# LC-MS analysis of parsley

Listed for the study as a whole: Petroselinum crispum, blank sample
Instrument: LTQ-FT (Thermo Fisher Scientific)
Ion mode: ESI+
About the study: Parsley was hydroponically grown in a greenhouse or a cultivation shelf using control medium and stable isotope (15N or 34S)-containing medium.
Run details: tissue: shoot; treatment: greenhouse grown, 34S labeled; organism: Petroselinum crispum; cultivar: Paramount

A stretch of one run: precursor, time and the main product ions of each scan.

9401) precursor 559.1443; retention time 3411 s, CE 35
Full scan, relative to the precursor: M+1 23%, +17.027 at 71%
strong (>30%): 216.9795 247.8692 371.1125 379.0601 393.3144 397.3556 410.3566 515.4130 541.7006
medium (5-30%): 201.1089

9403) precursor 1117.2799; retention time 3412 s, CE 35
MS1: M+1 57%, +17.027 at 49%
strong (>30%): 618.7178 936.7820

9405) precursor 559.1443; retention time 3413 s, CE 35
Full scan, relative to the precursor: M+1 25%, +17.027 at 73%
strong (>30%): 349.8865 524.1564 540.9730 542.2690
medium (5-30%): 233.1335 288.9239 310.3000 323.0665 395.2711 398.2109 496.1501

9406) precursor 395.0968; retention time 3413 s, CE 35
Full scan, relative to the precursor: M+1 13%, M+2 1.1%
strong (>30%): 146.9739 147.9596
medium (5-30%): 291.0727 292.1261 377.1464 378.2209
weak (<5%): 119.0023 230.9520 232.1325

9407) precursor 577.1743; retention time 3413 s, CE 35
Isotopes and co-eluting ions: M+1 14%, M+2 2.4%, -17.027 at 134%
strong (>30%): 394.9728 396.0594
medium (5-30%): 360.0306 558.9233 559.8522
weak (<5%): 165.0479

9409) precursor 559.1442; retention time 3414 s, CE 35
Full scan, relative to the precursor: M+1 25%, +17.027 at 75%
strong (>30%): 208.1540 219.1938 254.3050 269.2943 421.3725 457.4150 473.8680 477.6718 532.6497 541.9774
medium (5-30%): 438.2887

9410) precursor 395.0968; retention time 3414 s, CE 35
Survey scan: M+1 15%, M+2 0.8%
strong (>30%): 146.9619 147.9632
medium (5-30%): 119.0345 291.1215 292.1329 377.0756 378.1869
weak (<5%): 126.9241 164.9718 231.0421 232.0276

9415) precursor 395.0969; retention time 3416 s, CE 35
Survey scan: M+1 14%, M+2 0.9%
strong (>30%): 146.9577 148.0037
medium (5-30%): 291.0829 292.0613 377.0874 378.1031
weak (<5%): 118.9674

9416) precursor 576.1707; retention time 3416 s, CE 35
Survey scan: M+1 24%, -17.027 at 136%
strong (>30%): 394.9993 396.2371
medium (5-30%): 255.0823 542.3501 558.4624 559.3484
weak (<5%): 360.0674

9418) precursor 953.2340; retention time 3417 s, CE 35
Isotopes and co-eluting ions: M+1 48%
strong (>30%): 953.0843

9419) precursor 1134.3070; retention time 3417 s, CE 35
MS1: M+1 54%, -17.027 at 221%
strong (>30%): 625.5137 1005.3469

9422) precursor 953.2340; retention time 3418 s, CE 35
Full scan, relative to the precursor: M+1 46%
strong (>30%): 577.3749 935.5414

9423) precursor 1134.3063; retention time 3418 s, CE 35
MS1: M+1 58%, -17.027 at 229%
strong (>30%): 869.4110

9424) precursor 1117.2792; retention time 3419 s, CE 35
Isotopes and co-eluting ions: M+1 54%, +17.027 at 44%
strong (>30%): 919.8837 939.5948

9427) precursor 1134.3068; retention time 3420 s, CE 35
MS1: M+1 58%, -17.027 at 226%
strong (>30%): 886.1763

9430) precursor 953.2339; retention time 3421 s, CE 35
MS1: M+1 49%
strong (>30%): 895.4612

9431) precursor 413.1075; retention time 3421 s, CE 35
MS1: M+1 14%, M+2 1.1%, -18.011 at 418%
strong (>30%): 395.2838
medium (5-30%): 146.1893 194.9249 247.3005 279.2071 301.0359 353.8590 367.2514 369.1172 372.3257 377.3452 396.0973 396.7072
weak (<5%): 239.0753 385.8609

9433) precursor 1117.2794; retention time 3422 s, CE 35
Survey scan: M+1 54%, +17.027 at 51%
strong (>30%): 863.7012 1057.5469

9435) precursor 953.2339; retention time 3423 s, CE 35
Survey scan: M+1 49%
strong (>30%): 723.3183 794.4495

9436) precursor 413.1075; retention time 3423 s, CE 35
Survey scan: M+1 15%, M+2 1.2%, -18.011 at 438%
strong (>30%): 395.1980 396.2101
medium (5-30%): 145.1090 152.0708 194.8048 288.2020 327.6740 328.8538 342.3721 343.3466 351.1823 353.3601 368.2088 370.3795 377.2673 385.3398 398.2582
weak (<5%): 297.2179

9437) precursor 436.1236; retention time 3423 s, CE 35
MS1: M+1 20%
strong (>30%): 146.9341 272.0384 290.0662 418.0492
medium (5-30%): 227.0699 245.0804 255.0396 280.1023 296.1722 314.1820 332.1650 335.0596 350.1721 353.0443 374.1465 376.1424 400.0799
weak (<5%): 359.0089

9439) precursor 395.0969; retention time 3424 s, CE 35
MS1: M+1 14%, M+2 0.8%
strong (>30%): 146.9350
medium (5-30%): 231.0103 291.1818 377.1980
weak (<5%): 118.9616 165.0573

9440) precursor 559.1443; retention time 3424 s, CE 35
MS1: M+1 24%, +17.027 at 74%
strong (>30%): 487.0712 510.1152 530.2689 531.3292
medium (5-30%): 395.2316

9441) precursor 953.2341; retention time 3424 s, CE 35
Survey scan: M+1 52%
strong (>30%): 819.7792
medium (5-30%): 795.6705

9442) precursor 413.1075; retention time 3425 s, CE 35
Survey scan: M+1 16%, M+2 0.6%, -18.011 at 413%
strong (>30%): 395.2224
medium (5-30%): 191.0192 200.9683 219.1721 227.2872 300.0402 337.3916 341.1933 355.2279 380.8412 387.2689 396.1258
weak (<5%): 124.8586 221.2579 230.9547 377.9136

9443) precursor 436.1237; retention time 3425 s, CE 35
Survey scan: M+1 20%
strong (>30%): 147.0741 272.1523 290.2040 418.1160
medium (5-30%): 227.1219 255.1706 280.1584 296.1138 314.1458 332.2012 335.1552 350.2023 352.9623 374.2250 400.1071
weak (<5%): 245.1014 268.1642 359.1824

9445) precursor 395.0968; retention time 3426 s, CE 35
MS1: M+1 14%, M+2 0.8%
strong (>30%): 146.9814
medium (5-30%): 231.0922 291.1183 377.1182
weak (<5%): 118.9830 165.0249

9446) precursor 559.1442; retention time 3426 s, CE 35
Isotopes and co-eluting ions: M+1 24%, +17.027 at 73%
strong (>30%): 349.1668 455.0781 501.3712 531.4289

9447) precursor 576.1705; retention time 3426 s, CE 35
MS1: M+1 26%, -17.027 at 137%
strong (>30%): 395.2135
medium (5-30%): 394.4725 558.1326
weak (<5%): 255.1183

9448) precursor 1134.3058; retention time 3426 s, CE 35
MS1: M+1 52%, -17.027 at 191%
strong (>30%): 974.5985

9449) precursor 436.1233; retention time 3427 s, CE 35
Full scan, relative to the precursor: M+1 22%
strong (>30%): 147.0634 272.0511 290.1554 418.0735
medium (5-30%): 227.0768 255.0871 280.0631 296.1450 314.0627 332.1013 335.1256 350.1198 352.9677 374.2271 376.1920 400.0093
weak (<5%): 359.0344

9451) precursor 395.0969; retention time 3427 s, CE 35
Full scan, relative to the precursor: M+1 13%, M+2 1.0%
strong (>30%): 146.9525
medium (5-30%): 231.1049 291.1104 377.2155
weak (<5%): 118.9726 165.0702

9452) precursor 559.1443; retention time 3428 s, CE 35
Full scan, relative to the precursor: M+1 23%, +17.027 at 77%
strong (>30%): 376.9263 395.0690 428.8040 541.5402
medium (5-30%): 195.9949 485.5259 540.6885

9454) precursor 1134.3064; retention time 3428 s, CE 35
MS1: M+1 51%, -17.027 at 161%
strong (>30%): 605.4850

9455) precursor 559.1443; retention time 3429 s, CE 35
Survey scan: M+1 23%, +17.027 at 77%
strong (>30%): 480.2798
medium (5-30%): 313.0674 415.7159 438.3045 543.1725

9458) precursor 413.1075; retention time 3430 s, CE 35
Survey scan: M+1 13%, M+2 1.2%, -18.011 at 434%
strong (>30%): 394.9849

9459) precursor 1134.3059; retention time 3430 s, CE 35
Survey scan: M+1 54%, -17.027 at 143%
strong (>30%): 447.0843 949.8302 957.6642 973.3236

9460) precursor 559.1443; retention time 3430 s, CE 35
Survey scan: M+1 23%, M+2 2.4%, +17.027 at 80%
strong (>30%): 480.2567
medium (5-30%): 481.0342
weak (<5%): 543.2468

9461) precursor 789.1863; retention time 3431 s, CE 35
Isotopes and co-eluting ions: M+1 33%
strong (>30%): 394.9582 396.3076 397.2399 729.1483 755.0516 773.3749
medium (5-30%): 244.8825 255.0652 273.0170 377.2503 427.1773 504.3770 542.1491 609.3530 627.2698 638.8528 687.1431 772.7268

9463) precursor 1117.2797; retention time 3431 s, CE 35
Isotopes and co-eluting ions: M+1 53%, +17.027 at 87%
strong (>30%): 598.8142 617.3202 955.5205

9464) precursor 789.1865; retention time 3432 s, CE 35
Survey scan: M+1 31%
strong (>30%): 395.0019 727.1273 753.0711
medium (5-30%): 231.0465 255.1164 273.1567 321.1073 339.1335 359.0085 377.0034 425.0264 541.0778 606.5636 607.1981 625.1202 685.1673 771.0633
weak (<5%): 589.1044

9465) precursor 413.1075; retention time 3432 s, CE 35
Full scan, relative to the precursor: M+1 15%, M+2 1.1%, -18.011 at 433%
strong (>30%): 395.0222

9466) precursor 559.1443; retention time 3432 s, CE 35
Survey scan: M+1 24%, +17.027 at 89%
strong (>30%): 480.3050
medium (5-30%): 481.0727 543.2080
weak (<5%): 364.0911 427.7311 438.2981 542.3954

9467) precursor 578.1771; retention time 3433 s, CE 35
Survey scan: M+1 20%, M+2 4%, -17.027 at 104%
strong (>30%): 395.1763 414.0984 496.0628
medium (5-30%): 396.1437 397.1205 405.0722 487.1700 560.1559
weak (<5%): 332.0125

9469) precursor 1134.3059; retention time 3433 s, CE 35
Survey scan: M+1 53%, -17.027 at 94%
strong (>30%): 867.3442 1087.9772

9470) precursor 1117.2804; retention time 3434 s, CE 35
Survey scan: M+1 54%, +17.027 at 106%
strong (>30%): 449.1130 599.1716 617.2417 791.3982

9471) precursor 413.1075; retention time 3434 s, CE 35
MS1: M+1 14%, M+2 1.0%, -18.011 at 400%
strong (>30%): 395.0212

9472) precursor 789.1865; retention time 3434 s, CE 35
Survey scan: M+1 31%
strong (>30%): 395.1177 753.0839
medium (5-30%): 231.0582 255.0475 273.0753 359.0705 377.0454 425.1522 541.1475 607.1395 625.1194 685.1965 702.9913 727.0770 771.0537
weak (<5%): 339.0281

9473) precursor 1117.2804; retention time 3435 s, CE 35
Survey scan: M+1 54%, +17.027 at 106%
strong (>30%): 617.0139 618.5135 887.4255
medium (5-30%): 435.1571 465.4390 599.9949 609.6903 672.4764 956.4099 1086.6227

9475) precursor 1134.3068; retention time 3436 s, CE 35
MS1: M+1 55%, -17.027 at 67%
strong (>30%): 632.2272

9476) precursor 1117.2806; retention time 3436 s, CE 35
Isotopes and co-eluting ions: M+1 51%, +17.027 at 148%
strong (>30%): 598.8579 617.1962 955.6007

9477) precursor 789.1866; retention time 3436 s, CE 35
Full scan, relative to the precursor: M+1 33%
strong (>30%): 395.1133 607.2050 753.1375 771.0938
medium (5-30%): 231.0988 255.1530 273.1432 321.0280 338.9889 359.0605 376.9774 425.2329 541.1524 625.1119 685.2806 727.0977
weak (<5%): 589.0959 703.1622

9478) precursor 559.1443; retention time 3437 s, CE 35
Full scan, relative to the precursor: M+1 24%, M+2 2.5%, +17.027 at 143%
strong (>30%): 395.9775 513.6752 541.3260 542.2953
medium (5-30%): 309.1995 350.9896 358.9492 377.2919 392.2910 394.2986 456.2264 461.3531 466.5250 477.6513 478.3878 523.4457 527.5841 550.3058

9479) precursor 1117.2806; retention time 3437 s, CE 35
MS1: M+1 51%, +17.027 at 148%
strong (>30%): 415.2773 447.2906 599.0109 600.2075 617.1437 618.1769
medium (5-30%): 710.2454 1038.3523 1046.2664 1099.4958

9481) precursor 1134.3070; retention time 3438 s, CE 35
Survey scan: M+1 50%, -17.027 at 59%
strong (>30%): 852.5436 1090.1255

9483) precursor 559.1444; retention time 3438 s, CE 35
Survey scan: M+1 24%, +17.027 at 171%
strong (>30%): 516.1804 523.8844 541.3900 542.3959
medium (5-30%): 192.9872 292.8425 310.1350 351.2620 395.1854 396.3606 425.4753 442.0797 455.2916 456.2471 469.2562 473.1151 499.3249 543.4769

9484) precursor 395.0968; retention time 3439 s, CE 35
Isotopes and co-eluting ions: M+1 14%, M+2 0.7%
strong (>30%): 146.9568 147.9535
medium (5-30%): 291.1575 292.1239 377.0659 378.1598

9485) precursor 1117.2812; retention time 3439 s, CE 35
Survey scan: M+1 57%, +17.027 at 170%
strong (>30%): 617.3931 618.1296
medium (5-30%): 448.7593 450.4358 492.3134 573.9465 599.1026 600.0542 736.5346 890.3198 937.2366 956.2719 1030.0963

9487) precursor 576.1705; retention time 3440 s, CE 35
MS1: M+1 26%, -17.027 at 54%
strong (>30%): 394.9966 396.1340
medium (5-30%): 557.2393 558.2661 559.1746
weak (<5%): 255.2740

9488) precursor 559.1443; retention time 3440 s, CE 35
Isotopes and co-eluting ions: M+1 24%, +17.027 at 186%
strong (>30%): 166.0337 353.0687 366.3709 393.2777 395.2172 435.3313 523.5493 541.3937 542.4761
medium (5-30%): 207.2229 265.9058 311.3124 341.1894 346.2267 361.2628 385.1307 478.8408 543.5760

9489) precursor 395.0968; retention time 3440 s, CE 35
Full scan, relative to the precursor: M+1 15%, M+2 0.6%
strong (>30%): 146.9582 148.0470
medium (5-30%): 291.0782 292.0696 377.1072 378.1810
weak (<5%): 119.0018 126.9510

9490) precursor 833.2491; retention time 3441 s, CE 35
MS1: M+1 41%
strong (>30%): 271.0797 519.0659
medium (5-30%): 433.1588 585.1536

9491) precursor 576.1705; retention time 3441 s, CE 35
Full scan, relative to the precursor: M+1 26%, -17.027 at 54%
strong (>30%): 395.1035 414.0796 496.0488
medium (5-30%): 396.2639 397.1959 487.2803 496.7511 559.3447 560.3963
weak (<5%): 405.1572 473.9493 569.1187

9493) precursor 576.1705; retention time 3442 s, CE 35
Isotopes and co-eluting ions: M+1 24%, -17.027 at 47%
strong (>30%): 395.1639 396.2166
medium (5-30%): 166.0918 225.1502 301.0290 503.2337 531.2531 534.5999 558.9467 559.7524 562.6426
weak (<5%): 255.2235 407.2975 490.8649 530.2448 541.1956

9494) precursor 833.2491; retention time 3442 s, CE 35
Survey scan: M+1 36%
strong (>30%): 271.0564 519.0719
medium (5-30%): 433.0587 585.2663

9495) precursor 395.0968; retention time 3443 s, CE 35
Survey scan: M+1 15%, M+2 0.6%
strong (>30%): 146.9833 147.9561
medium (5-30%): 291.1990 292.0781 377.1566 378.1375
weak (<5%): 119.0005

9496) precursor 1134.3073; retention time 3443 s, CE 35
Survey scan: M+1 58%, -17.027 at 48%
strong (>30%): 640.4011 841.0009 857.0496 999.8137
medium (5-30%): 601.5446 959.3040

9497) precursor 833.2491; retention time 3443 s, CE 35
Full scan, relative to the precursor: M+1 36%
strong (>30%): 271.1393 272.1648 519.1640 520.1518
medium (5-30%): 433.0516 434.1930 585.3789 586.3420
weak (<5%): 816.2810

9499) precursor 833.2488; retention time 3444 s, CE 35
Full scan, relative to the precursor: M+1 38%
strong (>30%): 271.0602 519.0800
medium (5-30%): 433.1099
weak (<5%): 585.2548

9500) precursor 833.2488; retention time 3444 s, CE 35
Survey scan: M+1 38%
strong (>30%): 271.0273 272.0592 519.0732 520.0766
medium (5-30%): 433.0959 434.1944 586.2031

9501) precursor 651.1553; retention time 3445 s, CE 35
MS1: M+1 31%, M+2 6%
strong (>30%): 271.0562 519.1004
medium (5-30%): 433.0998
weak (<5%): 565.0455

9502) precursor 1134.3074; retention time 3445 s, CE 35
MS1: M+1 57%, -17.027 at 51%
strong (>30%): 950.2820 972.7084 1091.7888 1098.4800 1100.5233 1116.5975

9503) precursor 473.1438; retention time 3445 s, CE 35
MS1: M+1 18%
strong (>30%): 399.2628 414.0354 445.1188 454.3010 455.4233 458.3251
medium (5-30%): 195.9701 271.0104 293.2070 299.1120 327.1548 337.3773 377.2993 379.4106 383.3459 427.3749 437.8330 443.2056

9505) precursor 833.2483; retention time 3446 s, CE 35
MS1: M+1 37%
strong (>30%): 271.0277 272.1375 519.0635 520.1185
medium (5-30%): 433.0877 434.1120 586.2441
